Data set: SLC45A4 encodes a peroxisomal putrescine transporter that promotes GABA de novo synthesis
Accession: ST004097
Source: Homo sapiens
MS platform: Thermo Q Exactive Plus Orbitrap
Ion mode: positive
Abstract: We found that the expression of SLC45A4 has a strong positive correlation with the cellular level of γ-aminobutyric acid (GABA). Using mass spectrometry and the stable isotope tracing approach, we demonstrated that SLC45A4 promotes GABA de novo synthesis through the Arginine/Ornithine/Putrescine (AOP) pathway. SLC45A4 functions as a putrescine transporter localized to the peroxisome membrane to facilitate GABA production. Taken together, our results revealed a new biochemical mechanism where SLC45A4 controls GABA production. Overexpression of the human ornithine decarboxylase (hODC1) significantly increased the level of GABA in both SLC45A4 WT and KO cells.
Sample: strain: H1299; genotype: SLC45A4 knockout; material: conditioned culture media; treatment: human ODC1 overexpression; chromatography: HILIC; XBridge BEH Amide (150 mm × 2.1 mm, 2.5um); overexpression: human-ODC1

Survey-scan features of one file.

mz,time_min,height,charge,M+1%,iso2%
184.145,0.31,5.4e4,-,-,-
157.170,0.31,1.2e5,-,-,-
201.160,0.32,4.6e4,-,-,-
117.111,0.32,4.3e4,-,-,-
140.107,0.33,4.6e4,-,-,-
117.139,0.35,2.4e5,-,-,-
196.145,0.35,9.4e4,-,-,-
291.193,0.35,4.4e4,-,-,-
584.357,0.36,5.9e4,-,-,-
141.102,0.50,4.3e4,-,-,-
167.118,0.55,4.7e4,-,-,-
243.003,0.56,5.7e4,-,-,-
225.029,0.57,1.0e5,-,-,-
86.061,0.57,5.1e4,-,-,-
201.976,0.58,1.0e5,-,-,-
276.003,0.58,5.1e4,-,-,-
179.118,0.58,4.3e4,-,-,-
264.061,0.60,8.5e4,-,-,-
474.292,0.61,4.7e4,-,-,-
235.154,0.63,4.4e4,-,-,-
183.010,0.69,5.0e4,-,-,-
309.218,0.69,4.4e4,-,-,-
140.046,0.73,4.5e4,-,-,-
157.050,0.74,7.5e4,-,-,-
312.166,0.76,4.6e4,-,-,-
158.118,0.79,5.6e4,-,-,-
164.079,0.79,6.2e4,-,-,-
301.213,0.79,4.8e4,-,-,-
249.050,0.84,1.5e5,-,-,-
247.034,0.84,9.1e4,-,-,-
570.940,0.85,5.5e4,-,-,-
110.061,0.88,5.4e4,-,-,-
279.074,0.88,5.0e4,-,-,-
257.179,0.89,4.9e4,-,-,-
153.103,0.89,4.9e4,-,-,-
195.149,0.89,4.6e4,-,-,-
240.152,0.89,4.6e4,-,-,-
223.154,0.89,4.5e4,-,-,-
293.196,0.89,4.3e4,-,-,-
203.092,0.90,6.0e4,-,-,-
100.051,0.91,4.7e4,-,-,-
264.144,0.97,4.3e4,-,-,-
199.073,0.98,4.6e4,-,-,-
615.941,0.98,4.3e4,-,-,-
129.019,1.01,4.6e4,-,-,-
239.089,1.01,5.4e4,-,-,-
226.034,1.02,6.1e4,-,-,-
615.941,1.06,4.3e4,-,-,-
496.305,1.07,4.5e4,-,-,-
518.318,1.12,5.5e4,-,-,-
270.279,1.13,4.8e4,-,-,-
474.292,1.13,4.3e4,-,-,-
612.942,1.14,4.6e4,-,-,-
490.345,1.14,8.5e4,-,-,-
531.372,1.14,4.9e4,-,-,-
148.097,1.17,7.1e4,-,-,-
226.180,1.17,2.2e5,-,-,-
444.380,1.17,1.4e5,-,-,-
378.322,1.17,8.9e4,-,-,-
788.537,1.17,8.5e4,-,-,-
491.292,1.17,7.2e4,-,-,-
238.180,1.17,6.1e4,-,-,-
767.026,1.17,5.7e4,-,-,-
492.324,1.18,1.6e5,1,26,-
244.191,1.18,1.3e5,-,-,-
545.351,1.18,1.2e5,-,-,-
341.317,1.18,1.2e5,-,-,-
422.348,1.18,1.0e5,-,-,-
438.379,1.18,1.0e5,-,-,-
384.348,1.18,9.6e4,-,-,-
508.320,1.18,9.4e4,-,-,-
466.374,1.18,8.3e4,-,-,-
405.262,1.18,7.4e4,-,-,-
510.401,1.18,6.8e4,-,-,-
209.154,1.18,6.6e4,-,-,-
383.279,1.18,6.3e4,-,-,-
744.511,1.18,6.2e4,2,88,-
408.369,1.18,5.9e4,-,-,-
473.318,1.18,5.9e4,-,-,-
543.343,1.18,5.8e4,-,-,-
628.383,1.18,5.6e4,-,-,-
824.567,1.18,5.5e4,-,-,-
509.279,1.18,4.7e4,-,-,-
650.396,1.18,4.4e4,-,-,-
394.316,1.18,2.4e5,1,23,-
663.454,1.18,2.3e5,-,-,-
355.246,1.18,8.7e4,-,-,-
502.317,1.18,7.5e4,-,-,-
487.298,1.18,7.0e4,-,-,-
854.577,1.18,6.4e4,-,-,-
610.932,1.18,5.9e4,-,-,-
452.322,1.18,5.9e4,-,-,-
615.941,1.18,5.7e4,-,-,-
833.065,1.18,5.4e4,-,-,-
496.421,1.18,5.4e4,-,-,-
414.216,1.18,5.2e4,-,-,-
237.144,1.18,5.0e4,-,-,-
254.124,1.18,4.4e4,-,-,-
437.194,1.19,2.4e5,1,29,-
449.350,1.19,1.3e5,-,-,-
546.401,1.19,1.3e5,-,-,-
407.302,1.19,1.3e5,-,-,-
768.538,1.19,1.2e5,1,49,-
502.374,1.19,1.2e5,-,-,-
468.390,1.19,8.2e4,-,-,-
452.395,1.19,6.9e4,-,-,-
789.039,1.19,6.2e4,-,-,-
336.311,1.19,5.4e4,-,-,-
802.554,1.19,5.3e4,-,-,-
198.186,1.19,5.1e4,-,-,-
194.147,1.19,4.9e4,-,-,-
540.448,1.19,4.8e4,-,-,-
168.138,1.19,4.7e4,-,-,-
350.290,1.19,2.5e5,-,-,-
570.422,1.19,1.1e5,-,-,-
482.406,1.19,8.6e4,-,-,-
766.526,1.19,8.2e4,-,-,-
526.432,1.19,7.3e4,-,-,-
408.308,1.19,6.9e4,-,-,-
119.086,1.19,6.1e4,-,-,-
414.321,1.19,5.9e4,-,-,-
554.427,1.19,5.2e4,-,-,-
396.296,1.19,4.8e4,-,-,-
272.259,1.19,4.7e4,-,-,-
438.343,1.20,2.0e5,1,25,-
482.369,1.20,1.6e5,1,29,-
458.348,1.20,9.3e4,-,-,-
350.327,1.20,8.1e4,-,-,-
810.551,1.20,8.0e4,2,70,-
84.056,1.20,5.3e4,-,-,-
855.078,1.20,5.2e4,-,-,-
570.457,1.20,5.1e4,-,-,-
399.271,1.20,5.0e4,-,-,-
199.073,1.20,4.3e4,-,-,-
460.270,1.21,1.9e5,1,29,-
394.353,1.21,9.9e4,-,-,-
227.201,1.21,7.8e4,-,-,-
380.338,1.21,7.7e4,-,-,-
658.474,1.22,1.3e5,1,48,-
526.396,1.22,1.2e5,1,40,-
614.448,1.22,1.2e5,1,48,-
590.427,1.22,1.0e5,-,-,-
634.453,1.22,8.5e4,-,-,-
512.416,1.22,7.2e4,-,-,-
698.468,1.22,6.5e4,-,-,-
703.504,1.22,5.7e4,-,-,-
686.506,1.22,5.0e4,-,-,-
654.443,1.22,4.7e4,-,-,-
571.426,1.22,4.3e4,-,-,-
294.207,1.22,1.8e5,-,-,-
786.522,1.22,1.0e5,1,57,-
326.378,1.22,9.1e4,-,-,-
252.189,1.22,5.4e4,-,-,-
244.227,1.22,4.4e4,-,-,-
722.510,1.23,2.0e5,1,29,-
424.364,1.23,8.3e4,-,-,-
790.553,1.23,8.2e4,-,-,-
282.191,1.23,4.6e4,-,-,-
352.306,1.23,4.2e4,-,-,-
702.500,1.23,1.3e5,-,-,-
746.527,1.23,1.1e5,1,48,-
742.495,1.23,9.5e4,-,-,-
830.547,1.23,7.8e4,-,-,-
834.578,1.23,7.3e4,-,-,-
678.479,1.23,7.2e4,-,-,-
534.357,1.23,6.7e4,-,-,-
278.132,1.23,5.6e4,-,-,-
267.172,1.23,4.4e4,-,-,-
796.542,1.24,1.7e5,1,45,-
468.317,1.24,9.3e4,-,-,-
512.344,1.24,6.7e4,2,70,-
154.005,1.24,4.9e4,-,-,-
86.061,1.24,4.8e4,-,-,-
192.139,1.24,4.3e4,-,-,-
228.196,1.24,2.2e5,-,-,-
340.394,1.24,2.1e5,1,26,-
840.568,1.24,1.0e5,-,-,-
874.573,1.24,7.0e4,-,-,-
325.197,1.24,6.9e4,-,-,-
363.228,1.24,6.0e4,-,-,-
113.071,1.24,4.9e4,-,-,-
688.574,1.24,4.2e4,-,-,-
316.321,1.25,1.2e5,-,-,-
490.330,1.25,8.8e4,2,64,-
297.218,1.25,6.4e4,-,-,-
470.333,1.25,5.5e4,-,-,-
475.273,1.25,4.5e4,-,-,-
448.320,1.25,4.4e4,-,-,-
145.170,1.25,4.3e4,-,-,-
420.333,1.25,4.3e4,-,-,-
232.023,1.26,6.2e4,-,-,-
451.314,1.26,5.9e4,-,-,-
179.118,1.26,5.2e4,-,-,-
650.396,1.26,4.8e4,-,-,-
301.213,1.26,4.5e4,-,-,-
535.884,1.26,2.1e5,-,-,-
576.911,1.26,1.7e5,-,-,-
595.935,1.26,1.4e5,-,-,-
550.914,1.26,5.2e4,-,-,-
199.073,1.26,5.1e4,-,-,-
238.180,1.26,5.0e4,-,-,-
101.060,1.26,4.9e4,-,-,-
293.196,1.26,4.8e4,-,-,-
488.395,1.26,4.7e4,-,-,-
214.180,1.26,4.7e4,-,-,-
237.144,1.27,5.2e4,-,-,-
253.045,1.27,4.9e4,-,-,-
243.083,1.27,4.7e4,-,-,-
235.154,1.27,5.6e4,-,-,-
399.179,1.27,5.3e4,-,-,-
247.154,1.27,5.2e4,-,-,-
270.279,1.27,4.5e4,-,-,-
384.208,1.28,1.7e5,-,-,-
312.166,1.28,5.0e4,-,-,-
403.101,1.28,5.0e4,-,-,-
138.066,1.28,4.7e4,-,-,-
203.068,1.28,1.3e5,-,-,-
703.471,1.28,5.2e4,-,-,-
168.102,1.28,5.2e4,-,-,-
645.430,1.30,1.0e5,2,60,-
751.125,1.30,7.4e4,-,-,-
543.362,1.30,6.9e4,-,-,-
185.081,1.30,6.1e4,-,-,-
768.152,1.30,6.1e4,-,-,-
725.485,1.30,5.4e4,-,-,-
153.103,1.30,5.0e4,-,-,-
631.414,1.30,2.4e5,2,69,-
538.881,1.30,2.1e5,-,-,-
573.936,1.30,1.4e5,-,-,-
587.388,1.30,1.3e5,2,63,-
711.470,1.30,1.3e5,2,81,-
689.456,1.30,1.3e5,2,78,-
565.376,1.30,9.3e4,-,-,-
623.417,1.30,7.2e4,-,-,-
747.497,1.30,5.7e4,-,-,-
129.019,1.30,4.7e4,-,-,-
407.284,1.30,4.3e4,-,-,-
181.134,1.30,4.3e4,-,-,-
697.955,1.31,2.4e5,-,-,-
609.401,1.31,1.8e5,2,71,-
274.274,1.31,1.5e5,-,-,-
733.483,1.31,1.3e5,2,67,-
667.444,1.31,1.1e5,2,76,-
755.495,1.31,1.1e5,2,92,-
339.337,1.31,6.4e4,-,-,-
777.508,1.31,8.1e4,2,84,-
821.535,1.31,6.8e4,-,-,-
601.404,1.31,4.9e4,-,-,-
167.118,1.32,5.0e4,-,-,-
785.506,1.32,1.6e5,2,74,-
244.264,1.32,1.1e5,-,-,-
304.286,1.32,9.0e4,-,-,-
799.522,1.32,6.6e4,2,86,-
741.981,1.33,2.3e5,2,49,-
763.493,1.33,2.1e5,2,100,-
807.519,1.33,1.5e5,2,68,-
203.996,1.33,9.3e4,-,-,-
829.532,1.33,8.3e4,2,106,-
143.057,1.33,5.9e4,-,-,-
209.173,1.33,5.0e4,-,-,-
290.269,1.33,4.5e4,-,-,-
851.545,1.34,5.2e4,-,-,-
524.372,1.34,1.7e5,1,30,-
272.259,1.34,7.4e4,-,-,-
415.278,1.35,6.5e4,-,-,-
496.340,1.35,2.2e5,1,27,-
459.304,1.35,5.6e4,-,-,-
716.436,1.36,1.8e5,2,70,-
522.356,1.36,9.3e4,-,-,-
230.248,1.36,9.1e4,-,-,-
760.461,1.36,9.0e4,2,68,-
437.291,1.36,6.1e4,-,-,-
782.475,1.36,5.4e4,-,-,-
369.224,1.36,5.3e4,-,-,-
636.418,1.36,4.6e4,-,-,-
240.028,1.36,2.2e5,-,-,-
512.986,1.36,6.5e4,-,-,-
481.317,1.36,5.4e4,-,-,-
548.365,1.36,4.8e4,-,-,-
738.449,1.37,1.3e5,2,77,-
257.100,1.37,1.1e5,-,-,-
542.337,1.37,6.1e4,-,-,-
328.212,1.37,4.8e4,-,-,-
201.997,1.38,8.1e4,-,-,-
592.391,1.38,5.3e4,-,-,-
487.299,1.38,5.3e4,-,-,-
172.058,1.38,5.7e4,-,-,-
465.286,1.39,6.0e4,-,-,-
205.147,1.39,4.9e4,-,-,-
250.995,1.39,1.1e5,-,-,-
256.024,1.39,9.8e4,-,-,-
695.426,1.39,7.9e4,-,-,-
183.010,1.39,5.9e4,-,-,-
218.023,1.39,5.3e4,-,-,-
86.061,1.39,5.1e4,-,-,-
226.034,1.39,4.5e4,-,-,-
672.911,1.40,2.1e5,2,43,-
183.062,1.40,1.9e5,-,-,-
518.819,1.40,1.2e5,2,41,-
289.126,1.40,6.6e4,-,-,-
208.075,1.40,5.6e4,-,-,-
284.171,1.40,2.3e5,-,-,-
206.028,1.40,1.9e5,-,-,-
517.328,1.40,5.4e4,-,-,-
241.061,1.40,4.9e4,-,-,-
332.991,1.40,4.8e4,-,-,-
253.044,1.40,4.3e4,-,-,-
297.991,1.41,1.0e5,-,-,-
100.087,1.41,9.2e4,-,-,-
395.239,1.41,5.1e4,-,-,-
607.373,1.41,1.0e5,-,-,-
495.315,1.41,7.5e4,-,-,-
377.234,1.41,6.7e4,-,-,-
100.051,1.41,6.2e4,-,-,-
736.433,1.41,5.8e4,-,-,-
229.987,1.41,5.0e4,-,-,-
401.263,1.41,4.7e4,-,-,-
209.139,1.41,4.4e4,-,-,-
185.021,1.42,2.1e5,-,-,-
328.197,1.42,1.8e5,-,-,-
474.291,1.42,1.5e5,2,42,-
261.131,1.42,1.5e5,-,-,-
227.992,1.42,1.2e5,-,-,-
416.249,1.42,9.9e4,-,-,-
194.041,1.42,9.1e4,-,-,-
473.302,1.42,8.4e4,-,-,-
696.438,1.42,5.5e4,-,-,-
226.165,1.42,4.8e4,-,-,-
265.177,1.43,2.5e5,-,-,-
202.084,1.43,2.3e5,-,-,-
496.304,1.43,1.9e5,2,49,-
280.954,1.43,1.8e5,-,-,-
146.165,1.43,1.7e5,-,-,-
540.833,1.43,1.5e5,2,37,-
216.028,1.43,1.3e5,-,-,-
139.018,1.43,1.3e5,-,-,-
421.260,1.43,1.0e5,-,-,-
229.013,1.43,9.0e4,-,-,-
443.273,1.43,8.6e4,-,-,-
241.973,1.43,7.3e4,-,-,-
613.360,1.43,6.0e4,-,-,-
253.175,1.43,5.9e4,-,-,-
202.056,1.43,5.8e4,-,-,-
177.143,1.43,5.4e4,-,-,-
226.034,1.43,5.1e4,-,-,-
215.978,1.43,5.0e4,-,-,-
204.016,1.43,4.8e4,-,-,-
76.076,1.43,4.3e4,-,-,-
197.122,1.43,4.3e4,-,-,-
218.034,1.43,1.7e5,-,-,-
358.207,1.43,1.6e5,-,-,-
372.223,1.43,1.4e5,-,-,-
106.087,1.43,1.3e5,-,-,-
283.175,1.43,1.2e5,-,-,-
245.100,1.43,1.2e5,-,-,-
247.004,1.43,1.0e5,-,-,-
452.278,1.43,9.9e4,-,-,-
201.073,1.43,9.1e4,-,-,-
652.412,1.43,8.5e4,-,-,-
319.137,1.43,8.4e4,-,-,-
323.040,1.43,7.2e4,-,-,-
300.646,1.43,7.0e4,-,-,-
323.197,1.43,5.3e4,-,-,-
338.968,1.43,4.9e4,-,-,-
386.239,1.43,4.5e4,-,-,-
239.978,1.44,1.6e5,-,-,-
158.013,1.44,1.4e5,-,-,-
339.018,1.44,8.3e4,-,-,-
224.128,1.44,8.2e4,-,-,-
322.213,1.44,6.3e4,-,-,-
305.146,1.44,5.7e4,-,-,-
138.055,1.44,5.3e4,-,-,-
185.046,1.44,4.9e4,-,-,-
168.102,1.44,4.8e4,-,-,-
97.992,1.44,4.6e4,-,-,-
230.140,1.44,4.3e4,-,-,-
260.044,1.44,1.4e5,-,-,-
180.102,1.44,1.2e5,-,-,-
98.975,1.44,9.8e4,-,-,-
154.005,1.44,9.5e4,-,-,-
451.289,1.44,8.6e4,-,-,-
182.026,1.44,8.2e4,-,-,-
429.275,1.44,8.2e4,-,-,-
430.265,1.44,8.2e4,-,-,-
146.019,1.44,7.9e4,-,-,-
178.994,1.44,7.2e4,-,-,-
291.972,1.44,5.2e4,-,-,-
196.004,1.44,4.9e4,-,-,-
267.144,1.44,4.7e4,-,-,-
163.100,1.44,4.6e4,-,-,-
152.203,1.44,4.6e4,-,-,-
245.043,1.44,4.3e4,-,-,-
262.982,1.45,2.2e5,-,-,-
166.055,1.45,1.6e5,-,-,-
301.205,1.45,8.1e4,-,-,-
116.071,1.45,6.3e4,-,-,-
298.186,1.45,5.9e4,-,-,-
357.236,1.45,5.5e4,-,-,-
407.262,1.45,5.3e4,-,-,-
432.281,1.45,2.4e5,1,23,-
